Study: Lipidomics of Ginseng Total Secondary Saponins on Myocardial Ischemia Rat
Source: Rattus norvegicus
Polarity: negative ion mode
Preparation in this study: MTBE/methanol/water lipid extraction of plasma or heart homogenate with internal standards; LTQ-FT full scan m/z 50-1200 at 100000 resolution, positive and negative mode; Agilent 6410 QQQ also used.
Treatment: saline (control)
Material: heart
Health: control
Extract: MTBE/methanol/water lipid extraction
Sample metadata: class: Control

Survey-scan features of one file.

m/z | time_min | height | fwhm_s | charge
723.503 | 3.31 | 1.9e4 | 5 | 1
836.587 | 3.42 | 3.7e4 | 5 | 1
661.276 | 6.59 | 2.1e5 | 13 | 1
683.258 | 6.59 | 3.8e4 | 15 | 1
601.245 | 6.59 | 1.6e4 | 10 | 1
943.654 | 6.61 | 2.3e4 | 8 | 1
1056.738 | 6.61 | 1.8e4 | 7 | 1
601.254 | 6.72 | 8.9e5 | 12 | 1
623.237 | 6.72 | 1.6e5 | 16 | 1
691.224 | 6.72 | 3.0e4 | 23 | 1
826.559 | 6.72 | 3.0e4 | 24 | -
713.474 | 6.78 | 2.9e4 | 27 | 1
586.316 | 6.94 | 2.7e4 | 9 | 1
587.240 | 6.98 | 1.6e4 | 14 | -
498.263 | 7.01 | 1.8e4 | 9 | -
595.290 | 7.07 | 7.6e4 | 7 | 1
643.289 | 7.09 | 1.7e4 | 7 | 1
621.295 | 7.12 | 2.0e4 | 7 | 1
688.280 | 7.12 | 2.0e4 | 7 | 1
836.587 | 7.14 | 1.8e4 | 32 | 1
740.493 | 7.16 | 6.0e4 | 56 | 1
853.577 | 7.16 | 5.2e4 | 24 | 1
568.269 | 7.18 | 6.8e4 | 7 | 1
544.269 | 7.21 | 4.7e4 | 7 | 1
595.289 | 7.23 | 7.0e4 | 8 | 1
619.288 | 7.29 | 4.6e5 | 7 | 1
687.276 | 7.29 | 5.9e4 | 7 | -
538.315 | 7.30 | 4.1e4 | 8 | 1
989.674 | 7.32 | 2.2e4 | 8 | 1
507.273 | 7.36 | 6.9e4 | 5 | 1
603.270 | 7.38 | 2.7e4 | 9 | 1
632.317 | 7.41 | 8.4e4 | 9 | 1
680.317 | 7.41 | 3.4e4 | 8 | 1
612.329 | 7.43 | 5.2e5 | 7 | 1
723.503 | 7.43 | 2.4e4 | 29 | 1
564.329 | 7.47 | 9.8e5 | 7 | 1
1083.663 | 7.47 | 9.2e4 | 7 | 1
1155.663 | 7.47 | 4.0e4 | 6 | 1
1131.662 | 7.48 | 1.0e5 | 9 | 1
656.317 | 7.48 | 3.6e4 | 13 | 1
1091.610 | 7.48 | 2.3e4 | 13 | 1
1107.662 | 7.50 | 1.3e5 | 7 | 1
588.329 | 7.52 | 1.4e6 | 8 | 1
528.309 | 7.52 | 3.3e4 | 7 | 1
1067.609 | 7.53 | 2.1e5 | 6 | 1
592.264 | 7.53 | 3.0e4 | 17 | 1
524.277 | 7.55 | 1.3e6 | 7 | 1
1049.562 | 7.55 | 1.5e5 | 6 | 1
476.278 | 7.58 | 6.7e4 | 8 | 1
1001.562 | 7.60 | 2.7e5 | 7 | 1
1025.562 | 7.60 | 2.1e5 | 8 | 1
977.563 | 7.60 | 7.2e4 | 5 | 1
571.288 | 7.60 | 1.6e4 | 7 | -
500.278 | 7.62 | 8.2e5 | 6 | 1
568.265 | 7.62 | 3.5e4 | 6 | -
1019.609 | 7.63 | 1.1e5 | 11 | 1
582.282 | 7.63 | 9.9e4 | 9 | 1
615.269 | 7.63 | 3.8e4 | 7 | 1
564.330 | 7.67 | 4.9e5 | 9 | 1
1043.609 | 7.67 | 1.7e5 | 17 | 1
1107.662 | 7.67 | 5.0e4 | 7 | 1
1083.662 | 7.67 | 2.8e4 | 6 | 1
1051.568 | 7.68 | 2.7e4 | 6 | -
524.268 | 7.68 | 2.1e4 | 5 | -
534.283 | 7.68 | 1.9e4 | 10 | -
1020.535 | 7.70 | 4.3e4 | 8 | 1
1038.582 | 7.70 | 2.4e4 | 6 | 1
1014.581 | 7.71 | 3.7e4 | 7 | 1
990.581 | 7.71 | 2.7e4 | 6 | 1
1008.556 | 7.71 | 2.4e4 | 7 | 1
991.508 | 7.73 | 6.3e4 | 9 | 1
967.508 | 7.75 | 1.6e5 | 8 | 1
471.251 | 7.75 | 1.2e5 | 6 | -
979.529 | 7.75 | 3.5e4 | 9 | 1
495.251 | 7.76 | 2.5e5 | 9 | 1
996.534 | 7.76 | 1.1e5 | 9 | 1
977.561 | 7.76 | 1.1e5 | 7 | 1
1054.540 | 7.76 | 3.2e4 | 10 | 1
953.562 | 7.76 | 1.8e4 | 6 | -
500.277 | 7.78 | 1.1e6 | 8 | 1
1001.560 | 7.78 | 3.6e5 | 6 | 1
476.278 | 7.78 | 8.1e4 | 9 | -
448.255 | 7.78 | 2.4e4 | 9 | -
500.781 | 7.78 | 1.5e4 | 6 | -
568.264 | 7.79 | 4.0e4 | 9 | 1
1030.540 | 7.79 | 3.5e4 | 11 | 1
919.509 | 7.81 | 3.8e5 | 9 | 1
943.509 | 7.81 | 3.0e5 | 10 | 1
972.534 | 7.81 | 1.9e5 | 9 | 1
948.535 | 7.81 | 1.4e5 | 9 | 1
895.509 | 7.81 | 1.1e5 | 10 | 1
984.555 | 7.81 | 8.8e4 | 8 | 1
995.608 | 7.83 | 6.1e4 | 7 | 1
1027.577 | 7.83 | 3.9e4 | 6 | 1
597.303 | 7.83 | 2.0e4 | 14 | -
994.516 | 7.83 | 1.6e4 | 9 | 1
960.557 | 7.83 | 1.5e4 | 10 | -
471.251 | 7.84 | 2.5e5 | 7 | 1
955.529 | 7.84 | 1.8e5 | 8 | 1
931.530 | 7.84 | 1.1e5 | 8 | 1
